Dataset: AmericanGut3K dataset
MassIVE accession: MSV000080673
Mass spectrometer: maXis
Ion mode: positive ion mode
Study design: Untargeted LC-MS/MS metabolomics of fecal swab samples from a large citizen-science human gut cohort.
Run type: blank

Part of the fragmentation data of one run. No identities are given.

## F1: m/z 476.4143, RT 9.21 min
98.9845:50 116.9923:8 123.0797:9 123.1152:5 136.9575:7 165.0928:17 167.0728:10 169.1580:8 194.0737:9 195.0725:12 207.1033:8 207.1385:6 231.1381:7 252.0522:16 262.1509:8 267.1771:11 276.1689:8 282.2861:7 297.1929:6 307.1108:14 363.1733:6 364.1765:6 413.3473:11 431.3512:100 432.3659:12 435.3535:10 473.3318:13 474.3188:19

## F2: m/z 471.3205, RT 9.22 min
169.1744:38 206.0245:34 233.1776:43 247.0465:29 307.0724:52 329.1627:41 379.1487:55 443.2923:59 468.5472:33 469.2050:43 469.3188:100 469.3712:62

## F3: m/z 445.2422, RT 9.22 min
118.9950:5 135.1140:8 146.0702:8 149.0244:15 162.9021:5 167.0302:12 197.0093:4 236.0607:4 275.8766:4 289.2937:9 341.1818:11 352.9835:7 359.0372:9 360.0450:6 361.0433:5 366.8827:6 384.2237:4 399.8189:9 420.2891:7 425.3103:5 426.3820:5 428.3643:19 429.0940:5 442.3808:12 443.2405:4 443.2922:26 443.3324:23 445.2393:100

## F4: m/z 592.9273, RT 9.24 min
87.0431:34 99.0822:28 115.0752:18 117.0924:86 137.1058:18 157.0770:13 166.1276:15 175.1323:56 186.1220:18 215.1479:28 216.1330:13 233.1716:21 259.8522:13 264.2659:15 265.2660:16 291.2159:16 292.2213:13 294.9879:13 310.3094:100 311.3099:24 313.2032:12 320.3454:13 355.0735:15 576.5858:22 589.3797:18 589.5619:24 590.4229:23 592.9272:17

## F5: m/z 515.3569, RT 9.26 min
84.0435:5 90.9699:6 119.0541:5 152.0893:6 177.2232:5 185.9428:5 195.1176:5 238.2648:8 239.1543:5 259.1646:7 283.2708:12 347.1544:7 349.0104:7 349.1134:6 399.1952:5 427.2703:6 469.3100:6 470.1784:8 475.0280:5 483.4625:5 512.2819:6 512.3516:5 512.3830:6 512.5041:29 513.3876:9 513.4451:7 513.4879:13 515.3542:100

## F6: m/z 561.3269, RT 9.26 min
124.0839:7 129.0087:9 158.9671:5 194.1578:5 203.1314:6 210.9050:5 280.9418:5 282.2794:63 296.2679:6 299.2988:7 302.9183:8 309.3294:12 310.3113:89 311.2817:6 327.3267:19 329.1920:4 353.7705:6 393.2943:5 457.2684:5 493.9786:5 496.3744:5 501.3855:8 516.3136:7 558.3979:10 558.5105:4 559.3838:72 559.5125:16 561.3265:100

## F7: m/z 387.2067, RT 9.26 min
99.0463:17 163.1166:19 167.1080:26 179.7856:20 208.0924:16 225.0439:46 245.8409:11 277.2207:13 284.8114:16 304.3115:17 330.1596:15 338.3414:15 342.1902:17 385.1847:21 385.2525:100 385.3677:17

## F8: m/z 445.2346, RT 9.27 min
138.0574:6 149.0187:7 165.0988:7 221.1393:8 227.0272:9 283.2586:7 341.1822:6 369.3553:5 371.2442:6 399.2432:14 426.3158:5 432.0801:7 443.2971:29 443.3358:74 443.4684:7 445.2401:100

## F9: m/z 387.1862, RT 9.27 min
121.1040:19 126.0983:19 233.7804:21 281.1117:28 283.1596:20 340.3468:15 341.1931:41 371.2276:27 385.1772:22 385.2594:100 385.3474:17

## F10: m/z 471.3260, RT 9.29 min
119.0855:6 129.0689:4 163.1329:6 171.0104:6 184.8901:5 221.9177:4 234.1019:6 270.2357:6 284.2901:4 295.2503:6 412.3738:4 419.2371:7 419.3209:4 424.3326:5 468.3492:4 469.2028:7 469.3184:14 471.3283:100

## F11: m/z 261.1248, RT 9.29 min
90.9753:60 189.0957:58 189.1341:73 193.9738:100 217.0270:60

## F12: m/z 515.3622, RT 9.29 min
84.0423:10 99.1186:5 171.1362:5 181.9490:5 182.0905:6 190.9025:6 198.8683:4 205.1301:9 253.0408:3 253.1370:5 256.2642:10 283.2447:4 308.8459:5 325.2579:4 355.1521:4 419.2245:3 432.3521:4 466.9799:4 469.3197:3 469.6876:3 470.3274:3 498.8389:3 512.5176:4 513.3680:7 513.4877:8 515.3602:100

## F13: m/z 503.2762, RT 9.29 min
89.0628:11 117.0882:10 165.0104:6 177.1224:7 217.0978:6 219.1290:11 262.1584:6 329.1544:5 335.2131:7 399.2454:5 417.8715:9 445.1209:11 446.8854:5 457.2513:7 457.2809:9 459.8271:5 500.3370:7 501.3188:14 501.3787:9 503.2797:100

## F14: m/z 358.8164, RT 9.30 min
138.0276:55 153.1267:45 171.1063:28 190.8992:38 194.9609:53 219.0568:36 241.0228:34 243.2142:50 249.1543:62 266.2538:41 310.3143:66 340.3559:69 357.1861:100

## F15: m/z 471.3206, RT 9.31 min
113.0380:97 210.0813:84 224.2288:62 229.1511:49 290.8327:84 302.0640:57 329.1985:51 331.1009:49 342.2019:46 345.7956:70 418.4075:73 428.9724:49 468.4694:49 469.2453:68 469.3315:100

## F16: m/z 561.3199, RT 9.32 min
81.0324:10 87.0434:9 124.0867:18 157.9859:9 168.0374:9 175.1355:7 256.1332:5 281.2971:8 282.0447:6 282.2828:46 287.1136:6 299.3019:11 309.3265:22 310.3176:58 327.3389:5 428.2617:8 433.1445:7 446.7057:5 515.3234:9 516.3152:9 517.0604:5 539.5146:5 541.4023:6 543.4750:7 559.1197:6 559.3833:61 559.5172:20 561.3267:100

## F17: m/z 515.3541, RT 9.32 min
146.1100:6 171.1379:4 256.2615:9 279.2336:3 282.9697:4 308.8376:4 313.1843:8 373.1727:5 381.7950:4 403.2099:4 405.1893:4 412.2542:6 415.0456:3 469.3147:6 473.1789:4 485.2339:3 497.5193:3 509.8966:5 512.3898:3 512.5024:12 513.3734:8 513.4175:4 515.3567:100

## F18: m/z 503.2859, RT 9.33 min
99.0838:14 117.0943:7 133.0889:9 137.0585:7 172.0842:8 176.0381:9 233.1850:14 329.8365:11 386.9541:9 399.2423:8 411.2569:13 430.5024:6 457.2769:39 458.2773:13 485.3174:7 498.8181:5 501.2984:7 501.3322:11 501.3806:10 503.2797:100

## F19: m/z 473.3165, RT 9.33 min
98.9847:13 105.0656:6 121.0099:5 167.0728:4 214.0124:5 221.2216:5 243.0181:6 267.1652:8 295.1808:3 307.1046:5 328.3065:4 363.1720:7 389.3381:6 393.1661:3 419.2460:7 421.3743:4 457.3117:5 471.2267:6 471.3294:100 473.3124:26

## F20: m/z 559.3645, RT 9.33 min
82.9893:38 84.0466:23 87.0434:100 113.0732:20 117.0876:25 133.0852:35 162.9685:35 173.0952:31 180.8828:27 261.1708:27 267.8852:40 270.2815:19 278.3503:24 336.2564:22 355.2091:18 357.0593:21 371.1586:21 401.1746:18 469.3105:23 472.3311:26 475.3038:20 515.3317:27 539.5170:24 546.3271:20 556.3904:45 557.3341:19 557.3852:44 557.4611:28

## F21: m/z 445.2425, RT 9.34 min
89.0627:5 107.9700:4 149.0442:6 173.0846:6 198.1002:11 199.1551:6 200.0399:5 250.1504:3 267.2051:6 284.8211:8 310.3690:6 359.0286:6 369.3030:3 399.0839:3 399.2354:13 400.2308:9 400.2674:7 401.9274:5 429.2388:4 440.0671:3 442.3660:4 443.1633:4 443.3343:41 445.2379:100

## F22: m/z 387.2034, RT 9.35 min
90.9726:6 163.9629:3 207.1407:6 225.0383:4 283.1396:5 339.3258:3 341.1894:14 342.2094:6 385.1995:4 385.2627:34 387.1979:100

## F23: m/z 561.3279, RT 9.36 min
89.0609:7 152.8757:11 189.1635:9 212.1000:5 226.9229:6 235.1045:6 259.2118:7 281.2973:13 282.2841:38 310.3119:58 312.2969:7 326.1874:7 327.3379:12 328.3386:7 337.1768:7 411.2828:6 503.2914:9 504.9741:6 505.2832:6 514.4556:6 515.3284:15 558.4444:7 559.1874:6 559.2975:7 559.3828:100 559.4299:18 559.5142:9 561.3298:54

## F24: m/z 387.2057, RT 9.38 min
90.9779:6 114.1172:7 155.0739:10 170.2074:6 225.2189:6 272.1106:5 316.7667:4 328.9992:4 338.3398:6 339.3441:5 340.3507:7 341.2093:7 385.2610:28 387.2002:100

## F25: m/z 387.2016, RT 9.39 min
165.0688:29 184.8895:22 286.2608:18 315.3211:20 338.3369:14 339.3500:37 340.3442:21 341.1892:49 385.2560:100 385.3462:62

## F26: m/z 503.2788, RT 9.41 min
80.9460:11 95.0556:9 120.9660:9 139.0098:11 176.1395:7 295.3040:14 311.2927:8 319.1943:8 322.3484:9 337.2326:7 365.2742:6 380.1202:7 415.2333:7 427.1983:5 437.1965:13 456.4581:8 457.2701:14 458.2808:11 499.3583:7 500.2551:7 500.4454:6 501.2560:13 501.3377:14 501.3798:18 503.2818:100

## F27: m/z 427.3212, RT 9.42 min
147.0507:62 179.1068:88 258.8848:65 265.1966:100 310.1581:74 313.2401:74 379.2960:56 384.9993:59 408.3686:65 425.3584:71

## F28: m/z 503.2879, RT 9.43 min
175.1305:6 215.0630:4 245.1507:5 247.2243:6 320.9417:5 343.1562:5 345.3308:4 356.1193:7 361.7656:8 387.1837:6 399.2377:7 403.8232:5 407.1191:6 411.2751:7 421.2922:6 457.2803:11 458.2591:6 458.2891:4 485.3548:7 487.2787:5 500.3831:6 500.5110:6 501.2973:4 501.3351:6 501.3840:6 503.2832:100

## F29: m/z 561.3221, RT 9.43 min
80.9504:7 172.2054:5 225.0852:8 280.2731:5 281.3002:5 282.2791:40 284.2632:7 294.2687:8 299.2986:7 309.3214:4 310.3163:35 311.3082:8 338.0883:8 353.2334:5 392.8179:7 395.2068:10 397.1520:5 435.2042:5 487.3340:7 494.0054:4 505.8713:5 513.3660:8 515.3281:18 548.0244:7 558.4905:6 559.3785:100 559.5014:20

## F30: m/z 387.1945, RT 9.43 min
168.0593:4 196.9491:8 209.1945:6 249.7541:4 283.1510:10 339.3603:7 340.3381:3 341.1581:10 341.1984:10 382.2862:6 385.2116:7 385.2563:30 385.2996:16 385.3496:3 387.1982:100

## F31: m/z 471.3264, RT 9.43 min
79.0542:9 90.9787:6 179.1797:9 233.1575:6 283.1142:8 295.1705:6 309.1818:6 315.1826:5 351.2766:7 389.2928:6 406.0619:5 432.1429:9 457.4017:7 468.1682:5 468.3468:7 469.3387:10 469.4294:14 471.3283:100

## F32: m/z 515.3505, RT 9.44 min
81.0323:6 82.9452:3 84.0436:3 163.0487:3 176.0368:4 181.9458:3 190.9674:4 191.8995:4 215.1244:5 221.1450:3 273.1853:3 275.1066:4 283.2631:7 285.2710:3 290.8416:4 495.4932:3 512.2848:3 512.5106:7 513.3180:8 513.4019:3 513.5060:3 515.3577:100

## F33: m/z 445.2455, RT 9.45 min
124.0798:9 185.1096:8 249.1309:6 269.1663:6 283.1512:5 285.1440:8 309.2119:10 399.2516:8 443.3348:42 445.2437:100

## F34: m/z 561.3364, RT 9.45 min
98.9822:7 115.0748:6 209.0782:6 281.2861:7 282.2286:7 282.2829:36 283.2830:11 292.2967:6 310.3090:47 327.3353:13 375.2189:6 403.2399:6 415.2358:6 423.2634:6 474.2773:5 481.3895:4 513.3724:6 514.9390:5 516.3214:10 525.2681:5 544.8214:5 558.3763:6 559.2950:5 559.3817:100 559.4459:10 559.5098:45 559.5808:4

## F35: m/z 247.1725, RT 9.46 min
80.9474:8 124.0878:100 125.0937:7 148.0872:15 166.1157:6 189.1172:14 202.1061:7 228.0932:10

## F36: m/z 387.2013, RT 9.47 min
117.0933:5 175.1113:5 216.9238:5 327.1665:4 341.1890:13 341.9660:5 342.2037:6 351.2101:4 367.2359:4 385.2531:36 385.3011:14 385.3519:4 387.2006:100

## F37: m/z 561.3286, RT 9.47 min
87.0454:4 124.0817:7 149.0230:7 190.9051:6 201.1680:3 222.9791:5 282.2785:33 283.8418:4 287.2076:4 299.3090:7 309.3249:4 310.2798:4 310.3088:31 335.2233:5 399.2244:4 400.2443:5 425.2171:6 453.3642:6 457.2805:10 503.5577:8 513.3727:6 515.3218:9 516.3162:6 518.9922:3 559.1300:5 559.3845:100 559.5135:20 561.3306:91

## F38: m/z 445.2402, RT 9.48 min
80.9474:6 107.9677:8 189.1683:7 203.1775:7 210.1129:5 227.0223:4 229.1310:5 298.1019:7 341.1839:10 353.2231:4 359.0348:5 360.0208:3 363.1847:7 397.0800:7 399.2323:27 400.2437:3 415.8973:8 442.3165:4 443.1269:7 443.2920:11 443.3311:25 445.2402:100

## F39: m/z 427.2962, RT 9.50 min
139.1516:7 167.0674:8 177.1571:6 183.1763:5 186.0988:5 196.1206:5 224.1428:7 241.1158:5 287.1565:6 332.7086:4 354.3305:5 385.1942:7 391.2812:5 424.4514:4 425.2749:4 425.4079:8 427.3015:100

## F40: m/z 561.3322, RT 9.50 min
118.0893:5 129.0904:5 131.0318:6 152.9819:7 175.1452:8 190.9116:5 214.1381:6 271.1112:4 282.2762:24 283.2796:4 299.3082:5 309.2980:4 309.3356:5 310.3130:38 327.3469:5 341.1959:5 360.9996:6 394.2838:5 412.2849:5 469.3354:4 471.3283:5 471.7386:4 483.0147:4 515.3265:15 559.3231:4 559.3810:99 559.5187:32 561.3290:100

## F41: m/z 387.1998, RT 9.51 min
89.0647:6 158.9619:4 239.0891:4 257.1831:6 260.8352:4 265.1369:5 279.1983:4 283.1458:4 286.0164:3 300.2089:4 329.0099:3 341.0528:5 341.1419:3 341.1914:9 342.1933:4 372.2357:6 372.9410:3 385.1523:4 385.2582:20 385.3525:5 387.2029:100

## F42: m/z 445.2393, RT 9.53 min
107.9662:10 145.1185:7 148.0028:6 149.0172:5 237.0327:5 274.8423:10 327.2000:4 349.2396:7 359.1242:4 400.2316:16 407.0295:5 429.2485:4 429.3847:6 443.0648:6 443.2952:11 443.3322:48 445.2415:100

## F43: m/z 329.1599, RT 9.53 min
80.9466:8 95.0743:5 95.0965:6 133.0662:11 165.1208:8 184.1904:11 252.1214:6 252.9970:5 270.1075:9 282.2771:7 283.1561:6 284.1533:8 326.3719:6 327.1442:6 327.1743:7 329.1590:100

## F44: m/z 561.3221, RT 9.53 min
133.1005:7 139.0705:6 175.1249:5 201.0935:5 206.1398:8 211.1196:7 227.1207:5 239.2430:6 277.6931:4 282.2835:31 292.2340:7 294.9877:4 310.3105:30 327.3387:8 327.3671:4 390.3531:9 402.6983:5 458.2764:4 513.3925:4 515.3227:20 518.9786:5 532.3898:4 559.1589:5 559.2505:5 559.3123:4 559.3817:83 559.5132:25 561.3212:100

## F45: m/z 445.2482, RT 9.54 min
83.0839:5 107.9668:6 146.1069:6 183.0525:5 203.1814:5 206.1214:4 212.1291:5 236.1450:7 240.0358:3 265.1752:6 341.2067:5 371.2170:5 397.1121:4 399.2477:7 400.2515:5 402.0564:3 428.9474:5 441.2751:6 442.3071:11 443.0042:4 443.1218:7 443.2979:17 443.3363:22 443.3753:3 445.2433:100

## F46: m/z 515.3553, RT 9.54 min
98.9821:4 101.0708:4 102.0939:5 109.0658:5 159.0082:4 177.0950:6 190.8998:8 257.2653:4 348.9965:5 455.1566:5 495.3817:4 512.3685:6 512.4941:8 513.3351:14 513.3809:8 513.4237:8 513.5231:6 515.3505:100

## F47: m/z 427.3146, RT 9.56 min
81.0749:100 99.1161:50 183.0734:92 201.1601:50 212.9760:56 424.4486:67 424.4849:44 425.2148:86 425.2865:58

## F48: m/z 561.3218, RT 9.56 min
81.0261:4 91.0562:7 115.0762:6 134.1055:8 156.0389:7 175.1315:7 216.0248:8 222.9766:5 281.2853:6 282.2787:33 299.2968:7 309.3238:9 310.2413:5 310.3114:20 311.1862:5 311.3123:5 394.1648:5 401.2158:6 407.3952:10 447.2864:7 451.1673:9 457.2719:5 515.3257:5 527.7569:9 541.4620:5 559.3782:96 559.5175:26 561.3257:100

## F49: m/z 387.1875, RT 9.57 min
75.9491:34 109.0648:24 148.1264:44 180.0851:20 225.1065:20 280.9235:23 283.1473:53 329.1561:18 331.3462:21 341.1902:90 375.8593:29 385.2568:100 385.2958:85

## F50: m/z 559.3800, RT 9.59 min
87.0456:11 96.0033:5 133.0856:5 166.0880:6 167.0691:5 179.1010:7 195.1980:5 197.0428:4 203.1314:4 204.1306:6 258.1060:5 299.1523:5 318.9491:5 369.2266:6 396.3438:5 479.3351:5 504.2323:5 512.4106:5 515.3187:28 516.1836:5 516.3115:6 525.4217:7 529.0740:5 541.5616:5 556.3757:9 557.3870:5 557.4333:5 559.3818:100

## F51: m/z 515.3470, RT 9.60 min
84.0326:5 98.9844:5 110.0859:4 133.0849:5 197.9075:5 214.9739:4 256.2693:10 291.1906:4 299.0508:5 302.2818:3 311.2922:9 351.2196:4 379.2541:4 394.2486:4 423.2205:3 427.2732:4 429.8068:6 461.1590:4 466.9837:3 468.3379:5 497.3094:5 512.3668:3 512.3973:3 512.4993:7 513.3416:4 513.4001:12 513.5082:8 515.3512:100
